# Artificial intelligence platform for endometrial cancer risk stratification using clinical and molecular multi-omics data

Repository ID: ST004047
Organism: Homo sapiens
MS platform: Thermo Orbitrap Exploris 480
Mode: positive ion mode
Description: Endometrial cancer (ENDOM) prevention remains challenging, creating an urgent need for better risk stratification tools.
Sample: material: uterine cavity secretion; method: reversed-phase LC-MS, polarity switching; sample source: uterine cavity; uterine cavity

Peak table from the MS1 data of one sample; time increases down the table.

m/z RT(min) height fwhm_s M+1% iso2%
221.126 4.75 1.4e6 3 - -
682.364 4.75 1.3e6 5 52 -
739.720 4.75 1.2e6 3 - -
80.823 4.75 1.1e6 4 - -
738.907 4.75 1.1e6 5 58 -
1100.589 4.75 9.5e5 3 64 -
545.837 4.75 8.8e5 4 - -
724.469 4.75 8.4e5 3 - -
443.949 4.77 3.7e6 3 94 -
667.897 4.77 3.1e6 3 78 -
518.334 4.77 1.6e6 3 34 -
438.273 4.77 1.4e6 3 - -
73.936 4.77 9.0e5 3 - -
688.042 4.77 8.9e5 6 74 -
464.300 4.78 8.5e6 3 84 -
689.909 4.78 3.4e6 3 81 -
458.959 4.78 3.3e6 3 - -
489.582 4.78 1.3e6 3 85 -
459.293 4.78 1.2e6 4 - -
548.312 4.78 1.2e6 4 57 -
678.919 4.78 1.2e6 6 83 -
76.382 4.78 8.4e5 3 - -
98.975 4.79 6.1e6 55 - -
212.092 4.79 5.6e6 4 - -
567.851 4.79 1.3e6 4 - -
692.387 4.79 1.2e6 4 - -
304.300 4.79 1.2e6 6 - -
714.399 4.79 1.1e6 3 - -
150.091 4.79 1.0e6 3 - -
301.118 4.79 8.1e5 6 - -
156.011 4.79 8.0e5 110 - -
478.975 4.80 1.2e7 4 75 -
473.299 4.80 5.5e6 3 71 -
724.315 4.80 2.8e6 4 30 -
711.923 4.80 2.7e6 4 97 -
480.627 4.80 1.7e6 4 - -
460.207 4.80 1.6e6 3 - -
700.932 4.80 1.2e6 3 74 -
467.624 4.80 1.1e6 3 - -
493.650 4.81 1.4e7 4 68 -
276.127 4.81 7.1e6 4 17 -
733.935 4.81 3.0e6 3 64 -
495.302 4.81 2.3e6 3 55 -
298.108 4.81 1.2e6 3 - -
774.416 4.81 1.1e6 3 - -
200.059 4.81 9.7e5 115 - -
482.299 4.81 9.6e5 3 - -
589.864 4.81 9.1e5 3 78 -
487.975 4.82 4.6e6 4 84 -
706.366 4.82 4.1e6 4 65 -
706.617 4.82 3.6e6 3 - -
706.116 4.82 2.5e6 4 - -
574.311 4.82 2.2e6 5 53 -
565.495 4.82 2.0e6 4 - -
565.094 4.82 1.6e6 4 - -
565.294 4.82 1.6e6 3 - -
347.230 4.82 1.4e6 4 - -
941.154 4.82 1.4e6 3 157 -
772.738 4.82 1.2e6 3 - -
181.028 4.82 9.7e5 121 - -
806.801 4.82 9.5e5 3 - -
723.446 4.82 9.3e5 3 67 -
779.609 4.82 9.2e5 7 - -
787.827 4.83 1.3e7 4 80 -
502.650 4.83 5.0e6 3 84 -
765.077 4.83 4.9e6 4 159 -
242.284 4.83 3.2e6 3 - -
798.817 4.83 3.1e6 3 86 -
755.948 4.83 2.7e6 3 70 -
325.248 4.83 2.0e6 4 22 -
509.977 4.83 1.9e6 3 80 -
795.811 4.83 1.7e6 3 126 -
574.060 4.83 1.5e6 4 54 -
274.202 4.83 1.2e6 2 - -
810.309 4.83 1.2e6 3 - -
123.117 4.83 1.1e6 3 - -
611.878 4.83 1.1e6 3 61 -
86.316 4.83 1.1e6 3 - -
565.694 4.83 8.5e5 4 - -
86.371 4.83 8.4e5 3 - -
775.484 4.84 1.3e7 3 69 -
517.325 4.84 5.1e6 3 93 -
777.961 4.84 2.8e6 3 36 -
524.653 4.84 2.7e6 2 69 -
740.744 4.84 1.4e6 4 - -
272.132 4.84 1.3e6 4 - -
633.890 4.84 1.2e6 3 - -
714.811 4.84 1.1e6 16 - -
797.497 4.86 8.2e6 4 80 -
539.328 4.86 2.3e6 3 64 -
230.073 4.86 2.0e6 4 - -
910.378 4.86 1.8e6 4 41 -
952.852 4.86 1.8e6 6 - -
953.049 4.86 1.7e6 5 - -
953.250 4.86 1.5e6 3 - -
857.370 4.86 1.4e6 13 - -
197.001 4.86 1.3e6 141 - -
953.448 4.86 1.1e6 4 - -
696.437 4.86 7.9e5 13 - -
532.001 4.87 3.1e6 3 92 -
845.385 4.87 2.5e6 4 101 -
799.975 4.87 2.0e6 3 77 -
714.726 4.87 1.4e6 5 - -
286.163 4.87 1.2e6 6 - -
856.376 4.87 9.1e5 3 - -
1071.461 4.87 9.0e5 13 - -
562.381 4.87 8.2e5 7 - -
819.511 4.88 6.7e6 4 78 -
546.676 4.88 3.3e6 3 86 -
548.807 4.88 2.6e6 5 99 -
568.678 4.88 2.4e6 3 - -
554.003 4.88 1.7e6 4 130 -
821.988 4.88 1.6e6 3 86 -
201.112 4.88 1.6e6 4 - -
740.412 4.88 1.1e6 7 - -
779.337 4.88 8.6e5 18 - -
731.407 4.89 7.9e6 5 121 -
841.524 4.89 4.9e6 3 101 -
561.352 4.89 3.1e6 4 83 -
549.058 4.89 2.8e6 5 39 -
827.380 4.89 2.0e6 4 79 -
583.354 4.89 1.8e6 4 80 -
844.000 4.89 1.6e6 3 114 -
779.792 4.89 1.1e6 9 - -
779.429 4.89 1.0e6 15 - -
206.081 4.89 8.0e5 4 - -
581.703 4.90 1.2e7 4 94 -
863.537 4.90 4.0e6 3 85 -
665.325 4.90 1.5e6 4 55 -
327.178 4.90 1.2e6 4 - -
738.735 4.90 1.0e6 5 125 -
714.893 4.90 8.4e5 7 - -
606.407 4.90 8.2e5 3 - -
596.378 4.91 1.2e7 3 88 -
791.421 4.91 3.4e6 4 61 -
885.550 4.91 2.9e6 4 48 -
780.753 4.91 1.8e6 4 131 -
590.703 4.91 1.6e6 3 108 -
857.470 4.91 1.6e6 21 - -
1054.891 4.91 1.5e6 3 116 -
633.338 4.91 1.3e6 3 - -
99.512 4.91 1.1e6 93 - -
865.127 4.91 1.0e6 2 85 -
950.247 4.91 9.1e5 3 - -
888.027 4.91 8.8e5 4 94 -
586.318 4.91 8.3e5 3 - -
218.212 4.92 1.3e7 3 15 -
611.054 4.92 9.7e6 3 93 -
907.563 4.92 2.1e6 3 90 -
791.170 4.92 1.7e6 3 128 -
952.635 4.92 1.5e6 3 - -
598.029 4.92 1.3e6 4 88 -
605.378 4.92 1.2e6 4 73 -
174.021 4.92 1.1e6 113 - -
613.039 4.92 1.0e6 3 - -
779.700 4.92 9.4e5 15 - -
633.538 4.92 8.1e5 3 - -
625.729 4.93 7.5e6 4 93 -
492.796 4.93 3.4e6 4 44 -
862.898 4.93 2.2e6 4 91 -
677.326 4.93 1.8e6 3 78 -
474.056 4.93 1.5e6 4 - -
929.576 4.93 1.4e6 3 - -
626.732 4.93 1.3e6 4 - -
620.054 4.93 1.2e6 3 103 -
474.307 4.93 1.2e6 2 - -
473.805 4.93 1.2e6 3 - -
857.570 4.93 1.1e6 19 - -
469.549 4.93 1.0e6 3 - -
627.381 4.93 9.8e5 4 100 -
640.404 4.94 5.5e6 3 105 -
176.071 4.94 3.4e6 4 - -
1030.327 4.94 2.8e6 4 - -
936.661 4.94 2.2e6 6 - -
484.812 4.94 1.5e6 3 76 -
951.587 4.94 1.4e6 3 - -
1071.585 4.94 1.3e6 14 - -
485.063 4.94 1.3e6 4 - -
952.410 4.94 1.2e6 12 125 -
952.965 4.94 1.0e6 7 - -
480.555 4.94 8.9e5 4 - -
857.870 4.94 8.7e5 12 - -
714.559 4.94 7.9e5 11 - -
655.080 4.95 3.3e6 4 107 -
936.843 4.95 2.6e6 5 - -
936.752 4.95 2.4e6 5 - -
912.782 4.95 2.1e6 3 - -
1095.137 4.95 2.0e6 4 - -
1144.807 4.95 1.8e6 9 - -
1144.584 4.95 1.7e6 5 - -
1095.338 4.95 1.5e6 4 - -
1095.538 4.95 1.4e6 4 - -
495.818 4.95 1.3e6 3 - -
496.069 4.95 1.3e6 4 - -
936.479 4.95 1.2e6 7 - -
912.615 4.95 1.2e6 3 153 -
761.383 4.95 1.1e6 3 54 -
1095.738 4.95 1.0e6 3 - -
608.203 4.95 9.2e5 5 - -
1030.026 4.95 9.1e5 9 174 -
